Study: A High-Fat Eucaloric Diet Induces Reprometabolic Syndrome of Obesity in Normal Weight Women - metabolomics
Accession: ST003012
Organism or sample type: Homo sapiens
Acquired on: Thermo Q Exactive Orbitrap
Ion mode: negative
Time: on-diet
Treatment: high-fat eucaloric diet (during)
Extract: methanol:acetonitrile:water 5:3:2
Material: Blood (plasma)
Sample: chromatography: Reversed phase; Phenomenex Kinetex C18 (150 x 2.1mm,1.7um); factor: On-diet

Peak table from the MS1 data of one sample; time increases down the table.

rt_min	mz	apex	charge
2.05	125.096	6.2e4	-
2.05	371.226	5.6e4	-
2.05	135.044	4.0e4	-
2.05	229.144	3.6e4	-
2.05	583.382	1.3e5	-
2.05	155.107	1.1e5	-
2.05	185.082	1.1e5	-
2.05	191.107	1.1e5	-
2.05	521.119	6.4e4	-
2.05	202.073	6.0e4	-
2.05	140.034	3.7e4	-
2.06	804.576	1.7e5	1
2.06	552.332	4.6e4	-
2.06	168.988	4.2e4	-
2.06	225.149	3.6e4	-
2.06	503.109	2.5e5	1
2.06	262.976	5.4e4	-
2.06	626.347	5.3e4	-
2.06	612.332	5.0e4	-
2.06	507.157	5.0e4	-
2.07	248.961	8.0e4	-
2.07	372.140	7.8e4	-
2.07	299.187	7.5e4	-
2.07	319.195	7.3e4	-
2.07	431.247	5.6e4	-
2.07	287.080	5.3e4	-
2.07	918.548	5.2e4	-
2.07	652.384	4.6e4	-
2.07	295.228	4.5e4	-
2.08	826.562	3.8e5	1
2.08	778.560	2.5e5	-
2.08	224.027	2.5e5	-
2.08	566.347	2.4e5	1
2.08	285.066	1.9e5	-
2.08	286.203	1.8e5	-
2.08	311.118	1.6e5	-
2.08	91.021	8.8e4	-
2.08	433.263	8.0e4	-
2.08	877.580	7.6e4	1
2.08	272.187	5.4e4	-
2.08	295.192	4.1e4	-
2.08	281.176	3.9e4	-
2.08	419.152	2.9e5	-
2.08	776.544	2.7e5	-
2.08	359.263	2.4e5	1
2.08	271.192	1.6e5	-
2.08	420.287	1.3e5	-
2.08	226.181	6.8e4	-
2.08	422.258	6.1e4	-
2.08	319.177	5.9e4	-
2.08	501.111	5.1e4	-
2.08	341.252	5.0e4	-
2.08	373.260	4.4e4	-
2.08	197.191	4.2e4	-
2.09	465.305	4.1e5	1
2.09	215.165	3.2e5	1
2.09	802.561	2.8e5	-
2.09	407.283	7.0e4	-
2.09	497.168	5.5e4	-
2.09	666.398	4.1e4	-
2.09	277.145	1.4e5	-
2.09	421.263	1.0e5	-
2.09	112.986	7.2e4	-
2.09	276.992	3.4e4	-
2.10	403.253	2.8e5	-
2.10	283.192	2.1e5	-
2.10	435.279	8.9e4	-
2.10	164.950	6.8e4	-
2.10	333.210	5.9e4	-
2.10	253.145	4.6e4	-
2.10	167.107	4.1e5	-
2.10	311.014	4.7e4	-
2.11	371.139	4.0e5	-
2.11	282.208	3.3e5	1
2.11	365.183	1.1e5	-
2.11	411.385	6.8e4	-
2.11	373.135	4.9e4	-
2.11	436.282	4.5e4	-
2.11	181.123	4.4e4	-
2.12	339.236	6.8e4	-
2.12	405.250	6.4e4	-
2.12	193.123	4.4e5	1
2.12	468.191	3.6e5	-
2.12	580.363	3.4e5	1
2.12	417.268	3.0e5	1
2.12	852.571	2.1e5	1
2.12	777.548	1.3e5	-
2.12	353.184	5.8e4	-
2.12	219.102	5.1e4	-
2.12	207.139	4.2e4	-
2.13	205.123	1.6e5	-
2.13	368.163	9.6e4	-
2.13	764.546	9.6e4	1
2.13	367.199	6.8e4	-
2.13	404.256	6.8e4	-
2.13	379.198	5.3e4	-
2.13	871.692	5.2e4	-
2.13	425.131	1.1e5	-
2.13	371.066	6.5e4	-
2.13	470.190	5.6e4	-
2.13	347.226	5.3e4	-
2.14	309.208	2.0e5	-
2.14	201.078	9.0e4	-
2.14	459.203	2.9e5	1
2.14	211.134	2.3e5	-
2.14	212.094	1.4e5	-
2.14	184.062	1.4e5	-
2.14	183.067	1.4e5	-
2.14	179.057	8.3e4	-
2.14	138.030	7.9e4	-
2.14	122.071	7.9e4	-
2.14	143.035	7.7e4	-
2.14	146.054	7.3e4	-
2.14	134.059	6.7e4	-
2.14	297.207	6.0e4	-
2.14	187.098	5.7e4	-
2.14	141.066	5.7e4	-
2.14	467.208	3.9e4	-
2.15	329.234	5.8e4	-
2.15	365.141	3.8e4	-
2.16	866.587	3.5e5	-
2.16	433.152	1.7e5	1
2.16	505.160	1.1e5	-
2.16	481.266	9.4e4	-
2.16	828.572	8.3e4	-
2.16	892.601	5.9e4	-
2.16	94.028	5.2e4	-
2.16	162.030	4.6e4	-
2.16	384.177	3.1e5	-
2.16	285.207	2.9e5	1
2.16	229.181	2.5e5	-
2.16	283.109	1.7e5	-
2.16	385.171	1.6e5	-
2.16	876.577	1.5e5	-
2.16	225.110	1.4e5	-
2.16	487.419	1.1e5	-
2.16	463.329	1.1e5	-
2.16	421.300	9.6e4	-
2.16	327.218	6.5e4	-
2.16	868.604	6.0e4	-
2.16	579.225	5.0e4	-
2.17	197.097	1.3e5	-
2.17	357.247	1.2e5	-
2.17	213.186	7.7e4	-
2.17	94.509	4.2e4	-
2.18	446.171	4.6e5	1
2.18	816.577	4.4e5	1
2.18	790.562	4.2e5	1
2.18	792.577	4.0e5	1
2.18	818.592	2.5e5	1
2.18	890.593	2.4e5	1
2.18	803.565	1.3e5	-
2.18	421.149	1.3e5	-
2.18	867.593	1.2e5	-
2.18	428.874	9.6e4	-
2.18	469.193	9.5e4	-
2.18	844.608	9.2e4	-
2.18	371.244	8.9e4	-
2.18	445.369	8.9e4	-
2.18	420.154	8.5e4	-
2.18	430.871	7.5e4	-
2.18	381.196	6.8e4	-
2.18	96.066	6.4e4	-
2.18	219.139	5.6e4	-
2.18	391.271	5.2e4	-
2.18	653.360	5.2e4	-
2.18	158.975	4.8e4	-
2.18	765.550	4.6e4	-
2.18	91.020	2.0e5	-
2.18	225.149	1.2e5	-
2.18	445.193	7.7e4	-
2.19	91.021	4.0e5	-
2.19	108.055	2.5e5	-
2.19	297.047	1.8e5	-
2.19	359.084	1.3e5	-
2.19	748.530	4.3e4	-
2.20	253.181	1.4e5	-
2.20	316.075	8.4e4	-
2.20	343.268	7.2e4	-
2.20	806.592	6.9e4	-
2.20	190.062	4.4e4	-
2.20	72.992	4.4e4	-
2.21	223.134	8.4e4	-
2.21	843.594	5.3e4	-
2.21	755.427	4.0e4	-
2.22	257.176	3.2e5	1
2.22	315.254	1.4e5	-
2.22	242.184	6.8e4	-
2.22	223.028	5.5e4	-
2.22	159.938	4.3e4	-
2.23	389.330	6.3e4	-
2.23	241.181	3.4e5	-
2.23	501.435	2.1e5	-
2.23	353.208	1.3e5	-
2.23	299.223	1.1e5	-
2.23	453.322	1.0e5	-
2.23	830.592	6.7e4	-
2.23	345.284	5.4e4	-
2.23	451.292	5.2e4	-
2.24	391.289	3.8e5	1
2.24	426.188	3.6e5	-
2.24	405.305	3.3e5	1
2.24	477.344	1.8e5	-
2.24	239.126	1.6e5	-
2.24	579.412	1.3e5	-
2.24	253.142	8.1e4	-
2.24	481.354	7.9e4	-
2.24	164.065	6.1e4	-
2.24	389.275	4.1e5	-
2.24	183.067	2.7e5	-
2.24	156.056	2.4e5	-
2.24	307.194	2.0e5	-
2.24	169.051	2.0e5	-
2.24	221.154	1.3e5	-
2.24	293.213	9.2e4	-
2.24	313.181	7.1e4	-
2.24	821.611	6.8e4	-
2.24	158.035	6.1e4	-
2.24	177.041	5.0e4	-
2.25	243.197	2.7e5	-
2.25	92.032	1.2e5	-
2.25	354.203	1.1e5	-
2.25	141.066	7.9e4	-
2.25	72.992	7.8e4	-
2.25	149.054	7.6e4	-
2.25	368.218	7.4e4	-
2.25	176.046	7.1e4	-
2.25	163.098	6.0e4	-
2.25	105.018	5.7e4	-
2.25	125.071	5.6e4	-
2.25	546.266	5.4e4	-
2.26	237.150	3.0e5	-
2.26	255.197	1.8e5	-
2.26	295.228	3.2e5	1
2.26	227.201	1.9e5	-
2.26	390.277	1.2e5	-
2.26	116.931	7.6e4	-
2.27	271.228	3.8e5	-
2.27	449.295	2.1e5	-
2.27	611.406	1.6e5	1
2.27	545.210	5.5e4	-
2.27	418.271	5.0e4	-
2.27	337.239	4.5e4	-
2.27	267.197	9.1e4	-
2.27	253.181	8.3e4	-
2.27	209.154	4.9e4	-
2.27	201.906	4.5e4	-
2.28	126.030	4.9e4	-
2.28	325.239	5.7e4	-
2.29	367.214	4.3e5	-
2.29	341.174	2.4e5	-
2.29	431.319	1.2e5	-
2.29	427.182	1.2e5	-
2.29	343.171	1.1e5	-
2.29	587.239	9.1e4	-
2.29	450.297	8.7e4	-
2.29	527.450	6.4e4	-
2.29	752.558	6.1e4	-
2.29	283.109	5.6e4	-
2.29	115.919	5.2e4	-
2.29	653.359	4.9e4	-
2.29	233.155	3.6e5	-
2.29	429.302	1.2e5	-
2.29	158.975	5.4e4	-
2.29	134.046	4.9e4	-
2.30	247.170	2.7e5	-
2.30	314.242	6.8e4	-
2.31	222.078	5.6e4	-
2.31	166.040	3.0e5	-
2.31	149.008	1.5e5	-
2.31	387.098	1.1e5	-
2.31	433.103	1.0e5	-
2.31	717.528	7.7e4	-
2.32	313.239	3.8e5	-
2.32	298.247	1.0e5	-
2.32	794.582	6.3e4	-
2.32	242.116	6.0e4	-
2.32	120.043	5.5e4	-
2.32	222.125	5.2e4	-
2.32	885.551	4.7e4	-
2.32	195.067	6.5e4	-
2.32	199.081	5.8e4	-
2.32	189.089	5.7e4	-
2.32	122.054	4.7e4	-
2.32	168.077	4.6e4	-
2.33	105.044	4.4e5	-
2.33	96.055	3.7e5	-
2.33	90.008	2.5e5	-
2.33	94.040	1.6e5	-
2.33	97.003	7.6e4	-
2.33	147.055	6.1e4	-
2.33	135.944	5.3e4	-
2.33	84.020	5.3e4	-
2.33	85.028	4.7e4	-
2.33	100.998	2.1e5	-
2.33	527.201	7.1e4	-
2.33	677.450	6.3e4	-
2.33	93.027	6.2e4	-
2.33	785.671	6.0e4	-
2.33	522.261	5.5e4	-
2.33	139.061	4.9e4	-
2.33	701.536	4.8e4	-
2.34	617.483	1.1e5	-
2.34	283.228	1.0e5	-
2.34	443.280	1.0e5	-
2.34	366.269	6.1e4	-
2.34	474.388	5.6e4	-
2.34	439.256	5.5e4	-
2.34	112.998	5.5e4	-
2.34	392.284	8.0e4	-
2.34	285.244	5.8e4	-
2.35	752.557	6.5e4	-
2.35	94.979	5.1e4	-
2.36	250.145	3.6e5	1
2.36	375.274	5.2e4	-
2.37	595.495	8.0e4	-
2.37	340.204	5.1e4	-
2.37	225.222	4.5e4	-
2.37	269.249	4.4e4	-
2.38	531.249	8.7e4	-
2.38	467.233	3.0e5	1
2.38	327.254	9.2e4	-
2.38	513.238	8.8e4	-
2.38	293.127	7.6e4	-
2.38	657.335	6.0e4	-
2.39	100.998	2.5e5	-
2.39	545.264	1.2e5	-
2.39	215.093	8.8e4	-
2.39	116.034	7.9e4	-
2.39	297.047	7.7e4	-
2.39	169.061	6.1e4	-
2.39	164.057	5.9e4	-
2.39	129.029	5.0e4	-
2.39	481.354	9.9e4	-
2.39	217.084	7.1e4	-
2.39	745.558	5.7e4	-
2.40	389.258	1.1e5	-
2.40	443.281	4.6e5	1
2.40	249.186	3.5e5	-
2.40	509.261	1.7e5	-
2.40	257.212	1.7e5	-
2.40	439.256	8.1e4	-
2.40	528.256	6.9e4	-
2.40	545.210	6.8e4	-
2.41	267.158	3.7e5	-
2.41	505.375	2.2e5	-
2.41	106.043	1.8e5	-
2.41	361.278	1.8e5	-
2.41	281.174	1.6e5	-
2.41	295.158	1.4e5	-
2.41	245.176	1.2e5	-
2.41	409.273	5.0e4	-
2.42	275.202	3.8e5	-
2.42	299.259	2.8e5	-
2.42	779.518	2.1e5	1
2.42	279.111	8.3e4	-
2.42	305.127	8.2e4	-
2.42	463.344	8.1e4	-
2.42	472.259	7.9e4	-
2.42	77.013	5.8e4	-
2.42	142.019	5.8e4	-
2.43	495.318	8.3e4	-
2.43	455.269	3.8e5	-
2.43	521.259	1.8e5	-
2.43	396.348	1.7e5	1
2.43	298.247	1.0e5	-
2.43	181.051	9.6e4	-
2.43	173.065	8.2e4	-
2.43	392.320	8.2e4	-
2.43	232.084	8.1e4	-
2.43	214.092	7.4e4	-
2.43	135.038	6.7e4	-
2.43	178.073	6.6e4	-
2.43	185.057	6.4e4	-
2.43	258.100	6.1e4	-
2.44	119.060	3.0e5	-
2.44	633.459	1.6e5	-
2.44	238.085	1.4e5	-
2.44	293.173	1.3e5	-
2.44	409.262	1.2e5	-
2.44	94.028	9.0e4	-
2.44	158.035	8.7e4	-
2.44	418.344	7.1e4	-
2.44	135.944	5.9e4	-
2.44	112.039	5.2e4	-
2.44	299.202	2.9e5	-
2.44	555.482	2.0e5	1
2.45	377.274	9.9e4	-
2.46	227.105	4.6e5	-
2.46	239.105	4.2e5	-
2.46	156.056	4.2e5	-
2.46	252.100	3.6e5	-
2.46	169.051	3.5e5	-
2.46	211.073	3.5e5	-
2.46	237.089	3.2e5	-
2.46	165.040	3.1e5	-
2.46	187.073	3.1e5	-
2.46	155.035	3.0e5	-
2.46	199.073	2.9e5	-
2.46	215.105	2.3e5	-
